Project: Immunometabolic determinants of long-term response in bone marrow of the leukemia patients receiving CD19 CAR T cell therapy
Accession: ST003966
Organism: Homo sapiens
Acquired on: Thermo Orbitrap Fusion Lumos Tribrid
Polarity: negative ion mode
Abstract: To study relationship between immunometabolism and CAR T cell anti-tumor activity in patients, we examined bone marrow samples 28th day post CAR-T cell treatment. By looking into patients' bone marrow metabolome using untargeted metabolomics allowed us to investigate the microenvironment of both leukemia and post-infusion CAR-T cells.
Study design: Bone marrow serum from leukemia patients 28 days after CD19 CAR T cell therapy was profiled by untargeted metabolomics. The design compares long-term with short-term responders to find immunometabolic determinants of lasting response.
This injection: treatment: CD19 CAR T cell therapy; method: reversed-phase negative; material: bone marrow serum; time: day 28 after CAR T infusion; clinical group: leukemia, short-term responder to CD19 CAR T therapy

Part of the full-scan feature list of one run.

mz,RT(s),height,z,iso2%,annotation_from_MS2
281.886,109,5.2e6,1,94,
240.994,109,3.1e6,1,4,
245.909,109,3.1e6,1,61,
120.039,109,2.3e6,-,-,
228.977,109,1.9e6,1,8,
257.819,115,1.4e6,-,-,
255.822,115,1.4e6,-,-,
197.808,117,3.5e6,-,-,
195.811,117,2.9e6,-,-,
199.805,117,1.6e6,1,22,
284.025,124,2.6e6,1,7,
197.808,129,1.5e6,1,47,
210.973,156,1.5e6,1,7,
112.986,244,2.8e6,-,-,
165.075,249,1.3e6,-,-,
319.013,250,3.1e6,1,6,
318.010,250,2.0e6,-,-,
172.937,281,1.4e6,1,8,
198.936,294,9.6e6,-,-,
170.942,304,1.7e6,-,-,
184.063,326,1.4e7,1,1,C8H10NO4-
224.056,326,3.5e6,1,-,
264.001,326,1.4e6,1,8,
188.093,330,1.9e6,1,-,C8H14NO4-
451.148,338,1.9e6,1,-,C19H23N4O9-
117.056,343,6.1e6,1,-,C5H9O3-
203.082,346,1.8e7,1,-,
429.154,346,4.1e6,1,-,C22H22N4NaO4-
357.021,346,3.9e6,1,7,
271.070,346,3.9e6,1,-,C12H12N2NaO4-
470.669,346,3.3e6,2,-,
942.344,346,3.2e6,1,13,
515.105,346,2.2e6,1,7,
407.173,346,1.4e6,1,-,C22H23N4O4-
181.051,353,5.8e6,1,-,
186.077,354,7.1e6,1,-,
188.986,354,2.1e6,1,5,C6H5O5S-
465.163,361,2.1e6,1,-,C20H25N4O9-
470.088,368,6.7e6,1,3,C18H20N3O10S-
142.066,369,1.4e6,-,-,
